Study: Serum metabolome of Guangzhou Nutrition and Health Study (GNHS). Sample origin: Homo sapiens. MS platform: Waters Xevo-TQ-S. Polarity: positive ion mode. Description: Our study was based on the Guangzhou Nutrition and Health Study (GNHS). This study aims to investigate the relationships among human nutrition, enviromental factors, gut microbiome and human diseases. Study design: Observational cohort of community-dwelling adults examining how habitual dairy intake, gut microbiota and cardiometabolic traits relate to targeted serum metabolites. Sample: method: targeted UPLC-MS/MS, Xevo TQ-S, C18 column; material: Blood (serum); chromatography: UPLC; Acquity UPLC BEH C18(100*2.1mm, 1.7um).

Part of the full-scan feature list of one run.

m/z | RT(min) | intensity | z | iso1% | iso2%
368.100 | 0.58 | 3.4e3 | - | - | -
282.100 | 0.62 | 1.2e5 | - | - | -
310.200 | 0.63 | 1.1e6 | - | - | -
121.900 | 0.64 | 7.7e3 | - | - | -
282.100 | 0.79 | 1.0e6 | - | - | -
310.200 | 0.79 | 1.4e6 | - | - | -
121.900 | 0.80 | 1.1e4 | - | - | -
121.900 | 0.86 | 1.5e4 | - | - | -
368.100 | 0.89 | 4.0e3 | - | - | -
121.900 | 0.90 | 9.7e3 | - | - | -
368.100 | 0.94 | 7.4e3 | - | - | -
282.100 | 0.95 | 2.0e4 | - | - | -
121.900 | 0.99 | 1.6e4 | - | - | -
368.100 | 1.04 | 2.9e3 | - | - | -
121.900 | 1.15 | 1.3e4 | - | - | -
282.100 | 1.17 | 1.4e5 | - | - | -
282.100 | 1.36 | 1.1e6 | - | - | -
121.900 | 1.43 | 7.0e3 | - | - | -
310.200 | 1.44 | 1.5e4 | - | - | -
